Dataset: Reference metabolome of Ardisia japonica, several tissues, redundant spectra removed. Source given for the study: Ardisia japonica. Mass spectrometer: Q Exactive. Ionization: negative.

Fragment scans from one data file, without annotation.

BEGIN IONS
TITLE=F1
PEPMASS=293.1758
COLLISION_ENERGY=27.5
293.1759 11
236.1053 66
222.1577 4
221.1545 100
220.1468 45
205.1233 6
192.1156 6
177.0921 5
71.0138 7
END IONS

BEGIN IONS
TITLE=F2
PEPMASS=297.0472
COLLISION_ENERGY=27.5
297.0470 100
282.9947 3
281.0159 5
279.8575 2
265.9826 2
264.9844 22
253.2171 17
225.0071 2
223.0281 5
215.9599 2
214.8966 2
208.9761 2
197.1908 2
183.0119 6
149.0096 42
94.9246 1
93.0016 2
89.0427 7
74.9907 5
72.9671 1
61.9882 4
59.0137 1
END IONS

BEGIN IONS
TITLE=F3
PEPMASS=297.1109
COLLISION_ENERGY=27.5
267.0660 4
253.1446 4
253.1084 13
237.0780 4
235.0977 7
217.1080 6
201.0815 4
165.0918 4
128.0487 3
124.0166 5
96.9601 100
59.0137 19
END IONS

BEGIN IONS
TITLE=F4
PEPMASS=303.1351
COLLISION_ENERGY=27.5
286.1282 5
285.1242 100
273.1242 29
243.1236 8
241.1443 4
195.0537 13
177.0422 4
166.0507 4
164.0716 4
163.0638 49
162.0561 4
159.0655 5
149.0484 4
135.0691 12
125.0244 7
122.0611 19
110.0612 7
95.0501 4
87.0087 3
83.0503 5
72.9930 4
59.0138 30
END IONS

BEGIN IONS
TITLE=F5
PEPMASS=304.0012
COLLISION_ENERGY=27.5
304.0019 16
204.0002 5
161.9895 23
161.9630 5
161.0121 5
160.0161 4
61.9883 100
59.0138 10
END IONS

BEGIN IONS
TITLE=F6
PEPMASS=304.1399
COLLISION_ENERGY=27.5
291.1015 75
206.9977 100
135.0301 96
104.8991 68
59.0136 71
55.9838 86
END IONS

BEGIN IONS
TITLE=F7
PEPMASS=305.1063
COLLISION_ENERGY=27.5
305.1042 89
287.0958 9
261.1705 7
246.0168 13
245.1393 15
243.1608 6
217.0903 100
153.0919 7
136.9915 8
135.9834 6
125.0244 13
117.0014 7
115.0223 30
87.0087 17
85.0295 23
74.9909 81
73.9832 45
72.9931 14
63.9624 7
59.0137 6
57.0345 7
56.9803 8
END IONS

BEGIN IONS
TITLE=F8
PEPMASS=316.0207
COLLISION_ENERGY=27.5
316.0221 100
288.0248 3
287.0196 29
272.0283 3
271.0247 50
270.0169 7
259.0245 12
243.0296 9
242.0219 8
227.0352 2
215.0341 3
214.0272 10
203.0349 3
199.0399 2
178.9983 3
164.0114 4
163.0029 2
152.0115 2
151.0037 5
137.0244 2
124.0166 7
107.0139 2
END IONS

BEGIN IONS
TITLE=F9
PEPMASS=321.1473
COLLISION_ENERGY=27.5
287.1088 64
265.2935 73
137.0607 58
121.8945 54
59.0136 100
END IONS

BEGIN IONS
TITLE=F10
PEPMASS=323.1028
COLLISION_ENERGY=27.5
266.1486 6
265.1443 100
237.1496 6
152.0114 6
124.0166 6
END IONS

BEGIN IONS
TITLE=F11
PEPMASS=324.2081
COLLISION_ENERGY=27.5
297.9557 16
281.1756 34
229.2404 17
183.0118 100
149.0960 17
61.9882 28
END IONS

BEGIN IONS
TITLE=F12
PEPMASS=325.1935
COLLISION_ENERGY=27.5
281.1755 9
184.0183 6
183.0120 100
END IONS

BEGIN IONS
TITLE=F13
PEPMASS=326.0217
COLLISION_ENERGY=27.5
185.0114 5
184.0101 100
END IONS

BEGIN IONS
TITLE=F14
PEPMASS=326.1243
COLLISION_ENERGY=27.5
312.0499 12
249.0397 8
246.1431 14
234.0171 21
228.1303 8
207.0303 20
206.0212 6
201.2342 6
194.0220 9
193.0144 17
192.0066 29
190.0268 7
127.1637 6
98.9562 15
97.9592 8
96.9601 100
56.9642 5
END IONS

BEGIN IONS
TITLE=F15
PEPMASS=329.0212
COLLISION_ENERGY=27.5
274.9936 6
201.0254 14
188.0082 7
187.0097 100
186.9851 18
186.0073 5
185.0113 5
170.9783 13
159.0148 62
143.0200 3
117.0044 9
61.9883 13
59.0137 43
END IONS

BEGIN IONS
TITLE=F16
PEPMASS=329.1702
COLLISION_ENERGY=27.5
329.1743 54
236.1056 41
189.0434 86
156.0503 37
148.9521 42
93.9599 47
59.0136 100
END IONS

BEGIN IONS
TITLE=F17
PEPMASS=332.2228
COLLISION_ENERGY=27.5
304.2356 100
289.2173 40
278.7325 11
189.1964 12
142.0741 11
END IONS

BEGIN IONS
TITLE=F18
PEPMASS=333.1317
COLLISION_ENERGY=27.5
266.1476 5
265.1444 100
237.1494 6
152.0116 7
124.0167 6
END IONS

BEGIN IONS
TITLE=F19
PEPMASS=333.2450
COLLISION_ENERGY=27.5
333.2437 100
305.2480 25
160.0194 3
122.8985 3
109.0297 5
108.0218 25
79.9573 20
END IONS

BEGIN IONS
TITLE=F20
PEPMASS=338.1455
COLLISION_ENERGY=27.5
61.9883 100
END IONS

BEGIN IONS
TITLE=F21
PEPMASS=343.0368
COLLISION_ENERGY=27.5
343.0361 3
202.0271 8
201.0255 100
157.0356 7
59.0138 84
END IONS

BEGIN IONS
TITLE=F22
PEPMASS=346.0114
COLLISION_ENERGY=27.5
296.8388 4
205.0018 3
204.0269 8
204.0000 48
203.0229 26
202.0270 24
201.0256 7
61.9883 100
60.0171 5
59.0137 56
END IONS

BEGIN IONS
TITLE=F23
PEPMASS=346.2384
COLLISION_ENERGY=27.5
303.2327 100
300.2440 27
181.6909 22
105.7997 22
98.2195 49
83.8115 24
75.2641 23
69.7386 80
67.2493 25
53.8836 20
END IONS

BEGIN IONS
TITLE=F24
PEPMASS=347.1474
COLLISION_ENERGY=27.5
266.1479 8
265.1444 100
237.1499 5
152.0116 8
124.0167 7
END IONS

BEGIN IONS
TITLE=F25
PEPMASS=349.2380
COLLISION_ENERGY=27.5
349.2374 100
140.5133 16
137.0242 52
71.4572 18
61.3303 15
END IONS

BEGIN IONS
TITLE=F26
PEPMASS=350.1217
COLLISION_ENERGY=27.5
266.1476 8
265.1442 100
237.1494 6
152.0114 8
124.0165 7
END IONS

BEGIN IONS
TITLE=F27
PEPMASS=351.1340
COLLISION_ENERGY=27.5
294.1791 8
293.1756 100
265.1806 6
152.0114 8
124.0166 7
96.0217 3
END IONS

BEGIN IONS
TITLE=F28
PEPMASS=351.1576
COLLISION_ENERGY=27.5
277.1853 50
237.8442 44
220.9655 43
192.9588 99
74.9365 47
59.0138 100
END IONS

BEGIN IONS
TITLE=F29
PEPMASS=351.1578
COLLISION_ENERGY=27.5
351.1566 100
192.9582 88
60.8864 47
59.0137 91
END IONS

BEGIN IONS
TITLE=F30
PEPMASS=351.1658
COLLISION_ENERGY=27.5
245.0933 4
152.0354 4
59.0138 100
END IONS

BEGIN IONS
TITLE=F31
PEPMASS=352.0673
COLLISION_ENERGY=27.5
61.9883 100
END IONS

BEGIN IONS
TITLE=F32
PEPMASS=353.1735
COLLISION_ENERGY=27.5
267.1783 100
149.0971 37
59.0138 50
END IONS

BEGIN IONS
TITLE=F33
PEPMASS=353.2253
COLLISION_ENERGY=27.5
293.1757 56
221.1534 14
215.1674 14
96.9600 100
91.0267 13
84.9165 16
79.9573 18
70.9056 17
64.0180 14
END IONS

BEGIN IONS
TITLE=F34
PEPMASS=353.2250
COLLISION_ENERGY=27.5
326.3317 26
309.2064 70
294.1795 26
293.1765 76
281.2116 23
144.9007 24
121.9732 22
96.9601 100
61.9884 28
END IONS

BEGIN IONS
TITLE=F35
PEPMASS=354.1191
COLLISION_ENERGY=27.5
134.9650 69
123.1071 59
84.0534 60
59.0137 100
END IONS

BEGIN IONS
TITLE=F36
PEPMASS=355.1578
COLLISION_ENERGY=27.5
355.1580 64
117.9286 6
116.9285 100
115.9207 16
100.9336 12
99.9258 49
84.9388 4
END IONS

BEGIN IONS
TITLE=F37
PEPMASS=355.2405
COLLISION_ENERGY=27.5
349.7352 33
212.8340 31
202.9273 33
175.8332 36
116.9284 100
99.9259 54
92.9789 30
END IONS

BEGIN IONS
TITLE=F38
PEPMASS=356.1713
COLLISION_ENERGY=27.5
61.9883 100
END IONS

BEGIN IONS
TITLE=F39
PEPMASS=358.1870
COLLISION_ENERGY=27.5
358.1864 44
345.1865 26
161.5751 22
157.2831 24
118.3009 28
95.8417 25
70.8215 25
69.5956 37
69.5921 100
57.7630 22
50.6474 27
END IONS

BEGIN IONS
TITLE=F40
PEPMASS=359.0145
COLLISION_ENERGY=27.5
359.0158 7
217.0029 100
201.0254 24
174.9924 28
59.0138 94
END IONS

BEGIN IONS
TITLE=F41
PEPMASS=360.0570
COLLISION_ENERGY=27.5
61.9883 100
END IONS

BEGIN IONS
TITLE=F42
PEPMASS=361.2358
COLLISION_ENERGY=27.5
361.2372 25
318.2509 3
303.1952 4
280.2361 7
279.2328 100
59.0138 21
END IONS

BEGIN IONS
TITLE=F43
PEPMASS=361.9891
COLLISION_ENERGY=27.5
220.9959 9
219.9774 50
219.0081 4
218.0062 10
217.0028 9
203.9811 10
202.9873 4
201.0256 3
175.9958 3
174.9925 6
61.9883 100
60.0171 4
59.0138 31
END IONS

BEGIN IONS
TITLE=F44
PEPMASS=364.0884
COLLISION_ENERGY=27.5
328.0747 9
327.0724 8
207.0298 5
193.0100 5
192.0062 8
61.9883 100
END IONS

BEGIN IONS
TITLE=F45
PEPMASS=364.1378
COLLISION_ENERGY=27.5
364.1398 8
280.1628 8
279.1601 100
264.1363 9
236.1412 5
165.0193 16
137.0244 12
123.0089 33
109.0297 4
95.0139 4
61.9883 13
END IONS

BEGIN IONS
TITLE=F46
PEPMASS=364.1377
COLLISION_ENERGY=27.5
280.1638 10
279.1599 100
251.1647 6
166.0271 4
138.0322 7
137.0245 4
123.0086 3
END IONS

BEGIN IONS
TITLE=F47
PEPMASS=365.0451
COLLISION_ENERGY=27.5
329.0765 9
328.0755 7
327.0717 100
312.0482 15
285.0614 10
249.0397 10
237.0402 5
234.0167 20
222.0167 5
208.0327 4
207.0297 52
206.0218 6
205.0136 5
194.0235 13
193.0135 16
192.0063 86
190.0268 6
164.0112 4
153.0195 9
109.0296 5
96.9601 4
END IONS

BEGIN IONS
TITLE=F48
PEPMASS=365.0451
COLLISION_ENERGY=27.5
329.0765 9
328.0755 7
327.0717 100
312.0482 15
285.0614 10
249.0397 10
237.0402 5
234.0167 20
222.0167 5
208.0327 4
207.0297 52
206.0218 6
205.0136 5
194.0235 13
193.0135 16
192.0063 86
190.0268 6
164.0112 4
153.0195 9
109.0296 5
96.9601 4
END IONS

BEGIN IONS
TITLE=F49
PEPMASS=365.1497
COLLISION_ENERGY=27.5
308.1948 10
307.1913 100
279.1964 9
166.0271 5
138.0324 8
110.0373 3
END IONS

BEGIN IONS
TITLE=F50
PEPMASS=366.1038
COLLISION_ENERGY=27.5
61.9883 100
END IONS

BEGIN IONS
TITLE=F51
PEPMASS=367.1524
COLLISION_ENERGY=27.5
96.9601 100
59.0137 6
END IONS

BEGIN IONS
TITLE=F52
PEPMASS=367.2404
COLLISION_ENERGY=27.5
267.2686 100
160.8845 44
110.1382 48
70.9663 48
END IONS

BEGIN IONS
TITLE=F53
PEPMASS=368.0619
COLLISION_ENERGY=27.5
305.0668 5
61.9883 100
END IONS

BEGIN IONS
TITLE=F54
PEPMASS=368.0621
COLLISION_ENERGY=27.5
305.0668 5
125.0246 4
61.9883 100
END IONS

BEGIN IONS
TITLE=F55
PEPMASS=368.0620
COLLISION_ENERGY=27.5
61.9883 100
END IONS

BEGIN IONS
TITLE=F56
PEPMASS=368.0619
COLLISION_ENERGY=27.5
305.0661 3
207.0658 5
61.9883 100
END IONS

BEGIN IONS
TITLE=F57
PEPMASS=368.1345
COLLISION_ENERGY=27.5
300.3351 32
292.6905 30
207.1010 35
121.8633 35
71.0138 43
59.9728 32
59.0135 100
57.0193 27
56.0563 37
END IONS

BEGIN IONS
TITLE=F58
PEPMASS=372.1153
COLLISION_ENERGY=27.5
372.1161 100
336.1386 19
307.1927 5
183.9292 3
135.9025 23
134.8952 6
119.9079 8
119.8998 5
118.8997 78
116.9285 13
115.9207 7
100.9335 5
100.9264 5
99.9258 83
END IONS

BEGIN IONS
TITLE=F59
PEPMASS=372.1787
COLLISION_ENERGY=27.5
372.1785 9
308.1946 9
307.1912 100
279.1964 7
166.0269 5
138.0323 6
118.8997 3
99.9258 3
END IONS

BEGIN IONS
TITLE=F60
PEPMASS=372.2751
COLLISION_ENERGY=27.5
345.2397 100
74.0400 80
69.9226 87
53.9326 92
END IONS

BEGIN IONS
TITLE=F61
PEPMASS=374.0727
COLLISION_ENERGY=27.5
61.9883 100
END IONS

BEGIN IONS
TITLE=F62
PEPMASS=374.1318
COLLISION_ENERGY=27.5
374.1319 100
339.1569 5
338.1555 22
333.2440 9
332.2368 8
293.1759 5
135.9026 31
134.8949 7
119.9076 7
118.8997 70
116.9285 15
115.9206 13
100.9335 5
100.9263 4
99.9258 94
END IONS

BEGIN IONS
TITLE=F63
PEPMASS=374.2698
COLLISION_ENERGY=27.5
359.1533 100
333.2433 4
332.2349 6
331.2631 6
317.2126 4
291.0910 92
159.0843 9
END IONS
